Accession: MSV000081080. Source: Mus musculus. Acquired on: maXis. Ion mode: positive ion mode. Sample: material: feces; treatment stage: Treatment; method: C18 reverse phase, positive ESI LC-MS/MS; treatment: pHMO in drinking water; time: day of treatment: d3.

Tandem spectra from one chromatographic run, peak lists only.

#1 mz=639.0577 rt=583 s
(99.0791, 7)
(103.0390, 8)
(133.0816, 6)
(134.0864, 6)
(157.1209, 11)
(177.1042, 6)
(188.0941, 10)
(233.1624, 6)
(349.1764, 7)
(360.2024, 6)
(382.2135, 7)
(388.2256, 6)
(395.2344, 12)
(402.2413, 6)
(408.2313, 7)
(410.2337, 6)
(438.2595, 8)
(439.2505, 7)
(482.2973, 7)
(491.2793, 7)
(497.3006, 6)
(503.2995, 6)
(506.3143, 7)
(512.3082, 5)
(519.3134, 6)
(527.7925, 6)
(577.3350, 9)
(614.3679, 7)
(614.7110, 7)
(615.7169, 7)
(620.3901, 6)
(629.3817, 6)
(639.0568, 100)

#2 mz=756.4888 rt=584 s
(115.0738, 1)
(117.0893, 3)
(157.1206, 2)
(175.1347, 2)
(359.2112, 2)
(363.1895, 1)
(397.2239, 1)
(416.2512, 1)
(419.2473, 1)
(424.2602, 1)
(425.2596, 2)
(433.2746, 2)
(446.2723, 1)
(449.2670, 2)
(454.2748, 2)
(463.2849, 1)
(483.7952, 1)
(505.3225, 1)
(512.3125, 1)
(519.3167, 1)
(521.3135, 1)
(533.3281, 1)
(534.3199, 2)
(549.3441, 1)
(637.3920, 1)
(651.4123, 2)
(669.3890, 1)
(693.4410, 1)
(702.1337, 2)
(707.7879, 2)
(708.1210, 2)
(709.4480, 1)
(712.1148, 1)
(752.2725, 1)
(753.4716, 2)
(756.4880, 100)

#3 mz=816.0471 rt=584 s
(99.0794, 2)
(101.0940, 2)
(117.0893, 2)
(133.0843, 3)
(157.1204, 2)
(175.1340, 2)
(255.1536, 2)
(305.1574, 2)
(389.2380, 2)
(447.2852, 5)
(475.2807, 2)
(505.3236, 2)
(512.8192, 2)
(563.3655, 2)
(621.4033, 2)
(679.4483, 2)
(727.1219, 3)
(741.4850, 2)
(756.1569, 3)
(756.4861, 3)
(756.8218, 5)
(757.1570, 6)
(758.1544, 2)
(770.8298, 5)
(771.1634, 9)
(771.4980, 5)
(771.8370, 3)
(772.4676, 2)
(772.8102, 2)
(773.1345, 2)
(813.6843, 2)
(814.0096, 2)
(814.0792, 2)
(814.5327, 10)
(816.0485, 100)

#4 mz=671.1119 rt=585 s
(89.0590, 39)
(117.0903, 36)
(133.0846, 37)
(175.1309, 48)
(305.1544, 83)
(351.2169, 37)
(363.1896, 38)
(364.1957, 39)
(367.2165, 54)
(380.7478, 49)
(389.2448, 67)
(396.2325, 34)
(396.7317, 46)
(409.2586, 35)
(421.2328, 46)
(424.2491, 36)
(425.2571, 37)
(438.2834, 43)
(447.2820, 100)
(454.2739, 48)
(454.7787, 36)
(467.3026, 42)
(483.2960, 43)
(483.8001, 37)
(512.3131, 76)
(535.2952, 35)
(541.3264, 60)
(563.3630, 47)
(600.3814, 45)
(603.4037, 34)
(621.4037, 68)
(653.4066, 36)
(665.4318, 33)
(668.0835, 47)
(668.4142, 37)
(669.0875, 47)

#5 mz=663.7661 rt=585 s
(117.0893, 3)
(233.1739, 1)
(313.1947, 2)
(319.1702, 1)
(345.2009, 1)
(371.2319, 1)
(374.2252, 1)
(377.2093, 2)
(389.2467, 2)
(403.2388, 2)
(403.7349, 1)
(409.2548, 1)
(438.2770, 2)
(445.2693, 1)
(447.2892, 4)
(467.8011, 1)
(468.2934, 1)
(490.2997, 2)
(491.3121, 1)
(505.3238, 2)
(506.3276, 1)
(519.8175, 1)
(563.3696, 2)
(621.4096, 2)
(622.4080, 1)
(663.7657, 100)

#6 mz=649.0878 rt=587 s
(117.0884, 1)
(186.1181, 1)
(233.1700, 1)
(313.1929, 1)
(331.2021, 2)
(343.1937, 1)
(375.2296, 1)
(377.2047, 1)
(388.2432, 1)
(389.2430, 4)
(391.2197, 2)
(405.2306, 1)
(409.7515, 1)
(410.2462, 2)
(439.2735, 2)
(447.2845, 4)
(448.2842, 1)
(467.2836, 1)
(468.2909, 2)
(497.8061, 2)
(505.3216, 3)
(535.3263, 1)
(563.3624, 2)
(621.4028, 1)
(622.4100, 2)
(623.3885, 1)
(649.0865, 100)

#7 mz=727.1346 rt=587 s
(99.0773, 1)
(117.0879, 2)
(133.0844, 2)
(157.1174, 1)
(166.0874, 2)
(175.1280, 1)
(319.1709, 1)
(402.2530, 1)
(410.2501, 1)
(410.7449, 1)
(419.2492, 1)
(433.2655, 1)
(454.2597, 1)
(461.2737, 1)
(469.2767, 2)
(482.8146, 1)
(505.3176, 1)
(512.3173, 1)
(521.3160, 1)
(535.3354, 1)
(541.3410, 1)
(673.4241, 1)
(680.4150, 1)
(681.4243, 1)
(707.4506, 1)
(724.1228, 1)
(724.4556, 1)
(724.7705, 2)
(727.1335, 100)

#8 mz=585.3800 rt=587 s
(117.0874, 7)
(133.0873, 3)
(157.1204, 4)
(313.1922, 3)
(317.1914, 3)
(342.2173, 3)
(375.2204, 2)
(389.2409, 3)
(400.2629, 4)
(432.2794, 2)
(433.2639, 5)
(447.2821, 3)
(447.3541, 2)
(467.2991, 4)
(491.3032, 4)
(503.3108, 3)
(547.3424, 3)
(549.3486, 3)
(585.3823, 100)

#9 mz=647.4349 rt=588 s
(117.0891, 65)
(175.1306, 36)
(177.1092, 35)
(197.1125, 44)
(333.1830, 34)
(352.2120, 46)
(371.2302, 36)
(381.2307, 33)
(389.2445, 96)
(409.2580, 37)
(410.2499, 42)
(410.7484, 34)
(438.2755, 34)
(438.7883, 45)
(439.2673, 75)
(440.2673, 47)
(447.2846, 100)
(449.2604, 60)
(467.2971, 38)
(468.2899, 53)
(468.7903, 47)
(496.3179, 74)
(497.3065, 44)
(505.3231, 69)
(525.3307, 37)
(563.3706, 51)
(621.4066, 68)
(623.3922, 40)
(644.0770, 34)
(644.4223, 41)

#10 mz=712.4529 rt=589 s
(115.0714, 1)
(117.0869, 1)
(177.1086, 2)
(186.1181, 1)
(233.1683, 1)
(359.2089, 1)
(366.2129, 1)
(393.1940, 1)
(395.2389, 1)
(410.2444, 1)
(418.7384, 1)
(424.2592, 1)
(439.2633, 1)
(445.2547, 1)
(446.2723, 1)
(446.7719, 1)
(449.2543, 1)
(453.2717, 1)
(461.2824, 1)
(463.2725, 2)
(468.2878, 1)
(475.2809, 1)
(475.7868, 1)
(483.2939, 1)
(504.3110, 1)
(519.3249, 1)
(637.3853, 1)
(658.0727, 1)
(663.7623, 1)
(667.4070, 1)
(668.4099, 1)
(709.4433, 1)
(710.1012, 1)
(710.4457, 2)
(712.4536, 100)

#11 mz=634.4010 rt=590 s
(115.0703, 1)
(117.0873, 2)
(175.1257, 1)
(233.1670, 1)
(313.1860, 1)
(331.1967, 1)
(347.1902, 2)
(359.2040, 1)
(389.2361, 2)
(405.2280, 2)
(417.2460, 1)
(433.2249, 1)
(438.7758, 1)
(446.2703, 1)
(447.2728, 4)
(460.2708, 1)
(463.2679, 1)
(477.2878, 1)
(505.3084, 2)
(521.3122, 1)
(561.3374, 1)
(563.3486, 2)
(620.3761, 2)
(621.3878, 3)
(631.6371, 2)
(631.8823, 1)
(634.3999, 100)

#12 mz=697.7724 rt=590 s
(87.0397, 1)
(99.0759, 1)
(115.0719, 1)
(133.0809, 2)
(175.1257, 1)
(197.1050, 1)
(347.1882, 1)
(366.2163, 3)
(388.2173, 1)
(402.2329, 1)
(403.2228, 2)
(424.7554, 1)
(447.2771, 2)
(461.2775, 1)
(463.2664, 1)
(465.2567, 1)
(468.2730, 2)
(475.2815, 1)
(493.2816, 1)
(505.3124, 1)
(533.3250, 2)
(535.3177, 1)
(565.3314, 1)
(581.3279, 1)
(593.3621, 1)
(637.3859, 2)
(643.7366, 1)
(649.4056, 2)
(649.7603, 1)
(653.3755, 1)
(678.8960, 1)
(679.4080, 2)
(681.4169, 1)
(694.7697, 1)
(695.4253, 3)
(697.7706, 100)

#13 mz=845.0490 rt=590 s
(115.0707, 1)
(117.0872, 2)
(118.0896, 1)
(157.1152, 1)
(175.1283, 1)
(186.1166, 2)
(233.1681, 1)
(244.1577, 1)
(331.1898, 1)
(389.2351, 2)
(390.2408, 1)
(447.2753, 3)
(448.2826, 1)
(487.3053, 1)
(505.3148, 2)
(563.3546, 2)
(564.3577, 1)
(621.3942, 3)
(622.3961, 1)
(679.4280, 3)
(680.4329, 1)
(737.4687, 1)
(738.4733, 1)
(790.1547, 3)
(790.4892, 5)
(790.6354, 1)
(790.8239, 4)
(791.1586, 3)
(791.4943, 1)
(795.5159, 1)
(796.5078, 1)
(837.2406, 1)
(843.5348, 5)
(845.0500, 100)

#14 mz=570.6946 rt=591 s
(186.1164, 1)
(186.1269, 1)
(255.1444, 2)
(380.2319, 2)
(387.2230, 1)
(389.2351, 3)
(390.2410, 1)
(409.2539, 2)
(429.2570, 2)
(438.2670, 3)
(447.2732, 4)
(448.2760, 2)
(467.2920, 2)
(503.3047, 1)
(505.3147, 2)
(525.3622, 1)
(554.8450, 1)
(563.3505, 2)
(567.8757, 2)
(568.5464, 1)
(570.6938, 100)

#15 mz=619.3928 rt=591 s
(115.0697, 2)
(117.0872, 2)
(197.1122, 1)
(205.1383, 1)
(313.1862, 1)
(361.2067, 1)
(371.2272, 1)
(375.2192, 2)
(389.2347, 3)
(395.2340, 1)
(405.2309, 1)
(424.2526, 2)
(447.2722, 3)
(453.2732, 2)
(467.2900, 1)
(477.2895, 1)
(496.8163, 1)
(505.3153, 2)
(539.9836, 3)
(563.3547, 2)
(593.3649, 1)
(603.3826, 2)
(616.6257, 1)
(617.1210, 1)
(619.3905, 100)

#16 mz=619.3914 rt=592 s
(87.0397, 2)
(99.0781, 1)
(115.0713, 2)
(117.0868, 2)
(233.1674, 2)
(331.1941, 2)
(361.2099, 3)
(380.2253, 1)
(389.2365, 3)
(395.2294, 2)
(395.7367, 2)
(409.2515, 2)
(415.9678, 1)
(419.2480, 2)
(424.2578, 2)
(447.2737, 3)
(477.2842, 2)
(477.9669, 2)
(482.3000, 2)
(482.8036, 2)
(505.3138, 2)
(535.3245, 1)
(539.9861, 2)
(563.3551, 2)
(616.6183, 1)
(619.3911, 100)

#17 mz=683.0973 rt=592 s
(99.0780, 2)
(108.0787, 1)
(115.0684, 2)
(117.0875, 2)
(157.1191, 1)
(175.1264, 2)
(337.1969, 2)
(347.1871, 2)
(366.2173, 1)
(388.2354, 2)
(389.2337, 2)
(391.2151, 2)
(395.2319, 2)
(402.2341, 1)
(419.2445, 2)
(424.2543, 2)
(446.2732, 2)
(447.2733, 2)
(453.7773, 1)
(505.3155, 2)
(549.3353, 2)
(593.3647, 2)
(621.3813, 1)
(623.3719, 1)
(634.3915, 1)
(634.7336, 2)
(637.3868, 2)
(651.4061, 1)
(679.4193, 2)
(680.0698, 2)
(680.4039, 1)
(680.7428, 1)
(683.0953, 100)

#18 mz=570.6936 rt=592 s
(99.0742, 3)
(139.0712, 2)
(184.8781, 3)
(233.1678, 2)
(313.1920, 2)
(323.6914, 2)
(389.2340, 5)
(390.2382, 2)
(409.2338, 2)
(437.2070, 2)
(447.2730, 6)
(448.2709, 3)
(496.8027, 4)
(505.3146, 4)
(563.3519, 3)
(565.4013, 2)
(565.7070, 2)
(570.6943, 100)

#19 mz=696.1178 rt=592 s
(108.0843, 38)
(115.0711, 46)
(117.0862, 62)
(175.1276, 54)
(233.1654, 57)
(313.1874, 38)
(363.1832, 56)
(380.2247, 45)
(389.2333, 96)
(407.2093, 35)
(447.2715, 100)
(461.2751, 36)
(467.2877, 48)
(483.2833, 53)
(483.7913, 40)
(505.3197, 53)
(537.3095, 37)
(563.3559, 63)
(570.3398, 37)
(621.3891, 43)
(649.0666, 35)
(651.3978, 45)
(665.4163, 39)
(692.4343, 60)
(692.7546, 54)
(693.0941, 52)

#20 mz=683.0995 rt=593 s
(108.0832, 1)
(115.0698, 1)
(117.0879, 2)
(157.1156, 1)
(165.0941, 1)
(175.1255, 1)
(197.1097, 1)
(313.1872, 1)
(351.2144, 1)
(371.2236, 1)
(374.2131, 1)
(388.2299, 1)
(389.2343, 2)
(391.2174, 1)
(395.2331, 2)
(403.7325, 1)
(433.2605, 1)
(445.2633, 1)
(446.2632, 1)
(447.2781, 2)
(453.2685, 1)
(461.2775, 1)
(468.2853, 1)
(475.7854, 1)
(490.2998, 2)
(504.3088, 1)
(505.3173, 1)
(518.3098, 1)
(548.3306, 1)
(563.3564, 1)
(621.3902, 1)
(634.3970, 1)
(665.4152, 1)
(679.4297, 2)
(680.4249, 1)
(683.0990, 100)

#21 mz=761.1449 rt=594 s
(117.0857, 2)
(133.0827, 2)
(137.1010, 2)
(157.1147, 2)
(173.0903, 2)
(175.1263, 2)
(177.1046, 2)
(347.1907, 2)
(352.2015, 2)
(359.2085, 2)
(360.1949, 2)
(367.2005, 2)
(391.2149, 2)
(417.2450, 2)
(419.2458, 2)
(425.2509, 2)
(483.2883, 2)
(497.2963, 2)
(593.3595, 2)
(683.1227, 2)
(706.7654, 2)
(707.4376, 2)
(709.4459, 2)
(712.1132, 2)
(712.4496, 2)
(712.7820, 6)
(713.1033, 2)
(714.7618, 2)
(742.4614, 2)
(753.4666, 2)
(758.7671, 2)
(761.1436, 100)

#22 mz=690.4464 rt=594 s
(117.0877, 100)
(133.0827, 47)
(144.0701, 58)
(157.0994, 51)
(173.0936, 53)
(175.1274, 99)
(313.1903, 57)
(337.1736, 47)
(363.1840, 70)
(367.2087, 65)
(371.2311, 51)
(389.2364, 80)
(403.2342, 82)
(425.2446, 62)
(429.2697, 43)
(431.2567, 48)
(432.2587, 44)
(438.2727, 95)
(447.2758, 92)
(454.2649, 77)
(483.2886, 53)
(483.7955, 49)
(505.3164, 64)
(512.3043, 80)
(512.8090, 54)
(541.3278, 57)
(563.3518, 51)
(570.3399, 61)
(599.8652, 42)
(621.3943, 56)
(634.3970, 55)
(657.3972, 56)
(668.0920, 48)
(668.4244, 68)
(668.7518, 66)
(687.7606, 51)

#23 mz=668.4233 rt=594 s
(87.0417, 2)
(108.0827, 2)
(117.0875, 2)
(137.1009, 1)
(157.1156, 2)
(175.1282, 2)
(191.1241, 2)
(233.1654, 2)
(319.1626, 2)
(347.1921, 2)
(373.2329, 1)
(377.2100, 2)
(381.2206, 2)
(391.2167, 1)
(395.2289, 2)
(410.2428, 2)
(419.2426, 2)
(435.2307, 2)
(439.2615, 2)
(447.2748, 2)
(449.2496, 2)
(463.2672, 2)
(468.7804, 2)
(477.2832, 1)
(505.3181, 2)
(511.3211, 2)
(555.8530, 2)
(593.3716, 2)
(598.3793, 1)
(620.0661, 2)
(651.4049, 2)
(666.3957, 2)
(668.4224, 100)

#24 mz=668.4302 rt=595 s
(87.0447, 1)
(97.0610, 1)
(117.0883, 2)
(143.0830, 2)
(175.1284, 2)
(313.1904, 1)
(319.1647, 1)
(331.2014, 1)
(361.2075, 2)
(375.2275, 2)
(389.2401, 2)
(410.2440, 1)
(419.2485, 1)
(424.2595, 2)
(424.7637, 1)
(446.2767, 1)
(447.2819, 3)
(478.2850, 1)
(505.3211, 2)
(526.3260, 2)
(563.3636, 2)
(565.3482, 2)
(593.3669, 2)
(608.3867, 1)
(609.3605, 1)
(621.4080, 1)
(623.3824, 2)
(637.3936, 1)
(651.4092, 1)
(665.4170, 2)
(668.4296, 100)

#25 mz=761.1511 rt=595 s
(87.0498, 1)
(117.0876, 2)
(144.0740, 1)
(175.1271, 2)
(177.1086, 2)
(358.1971, 2)
(375.2203, 1)
(377.1962, 1)
(381.2281, 1)
(395.2444, 2)
(396.2325, 2)
(425.2486, 1)
(453.2725, 2)
(463.2752, 1)
(468.2776, 2)
(468.7773, 1)
(476.2854, 1)
(498.2916, 1)
(505.3129, 2)
(507.3094, 2)
(533.3194, 1)
(534.8199, 1)
(549.3472, 2)
(563.3468, 1)
(599.8781, 1)
(665.4221, 2)
(697.4323, 1)
(707.4422, 2)
(712.1171, 2)
(712.4559, 2)
(712.7977, 2)
(713.1214, 2)
(714.4420, 2)
(726.4340, 1)
(739.4616, 2)
(761.1516, 100)

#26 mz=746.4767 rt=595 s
(133.0810, 2)
(172.1024, 2)
(329.1894, 1)
(391.2195, 1)
(403.2356, 2)
(417.2512, 2)
(435.2462, 3)
(449.2542, 1)
(461.2737, 2)
(463.2802, 1)
(476.2946, 2)
(483.2898, 1)
(490.3120, 2)
(491.2988, 1)
(513.3077, 2)
(519.3112, 2)
(606.3701, 2)
(609.3698, 1)
(621.3807, 1)
(623.3751, 1)
(637.4014, 1)
(665.4183, 2)
(667.4087, 1)
(681.4222, 2)
(692.1014, 2)
(692.4348, 2)
(697.4391, 4)
(697.7760, 6)
(698.1100, 6)
(698.4453, 3)
(698.7656, 1)
(709.4470, 2)
(743.4670, 1)
(743.8033, 1)
(744.4536, 1)
(746.4774, 100)

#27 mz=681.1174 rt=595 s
(99.0769, 26)
(115.0731, 34)
(117.0876, 41)
(175.1280, 32)
(186.1171, 26)
(313.1879, 40)
(375.2253, 34)
(377.2057, 38)
(380.2370, 24)
(389.2388, 100)
(432.2581, 52)
(432.7606, 27)
(433.2598, 25)
(438.2710, 33)
(447.2809, 74)
(461.2778, 35)
(489.2921, 29)
(490.2984, 36)
(496.3138, 28)
(505.3217, 55)
(519.3167, 44)
(519.8207, 29)
(563.3629, 39)
(577.3561, 26)
(607.3833, 28)
(621.3995, 38)
(667.4052, 25)
(677.4260, 34)
(677.7584, 92)
(678.0983, 53)
(678.4251, 60)
(678.7625, 43)
(679.1661, 28)
(679.4379, 38)

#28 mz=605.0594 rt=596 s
(117.0891, 4)
(137.1037, 2)
(313.1874, 3)
(351.2123, 2)
(373.2243, 2)
(375.2278, 2)
(389.2410, 3)
(402.2420, 2)
(419.2461, 2)
(431.2616, 3)
(431.7719, 2)
(433.2606, 2)
(438.7748, 2)
(447.2802, 3)
(460.7913, 2)
(488.3134, 2)
(491.3000, 4)
(497.3144, 2)
(505.3249, 2)
(545.3546, 2)
(563.3598, 3)
(564.3608, 3)
(603.3943, 2)
(605.0571, 100)

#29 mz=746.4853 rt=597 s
(87.0440, 1)
(117.0899, 2)
(133.0845, 2)
(157.1188, 1)
(305.1562, 1)
(377.2035, 1)
(391.2201, 1)
(395.2447, 1)
(407.2269, 1)
(419.2522, 1)
(435.2486, 1)
(446.7789, 1)
(449.2681, 1)
(482.3045, 1)
(505.3260, 1)
(511.3272, 1)
(512.3216, 1)
(521.3138, 1)
(526.3304, 1)
(535.3398, 1)
(540.3315, 1)
(565.3496, 1)
(570.3730, 1)
(585.8667, 1)
(606.3807, 1)
(623.3819, 1)
(653.3923, 1)
(668.4257, 1)
(695.4339, 1)
(697.4588, 1)
(697.7864, 1)
(709.4596, 1)
(743.8204, 1)
(746.4867, 100)

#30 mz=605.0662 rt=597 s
(117.0888, 1)
(175.1305, 2)
(186.1256, 2)
(313.1932, 2)
(331.2057, 2)
(344.2009, 1)
(371.2299, 1)
(375.2292, 3)
(389.2467, 2)
(390.2487, 1)
(402.2553, 1)
(429.2864, 1)
(431.7773, 2)
(433.2701, 2)
(438.2785, 2)
(447.2834, 3)
(460.2903, 2)
(489.3100, 2)
(491.3101, 2)
(505.3311, 2)
(547.3503, 1)
(549.3511, 2)
(563.3649, 3)
(589.3880, 2)
(603.4001, 1)
(605.0656, 100)
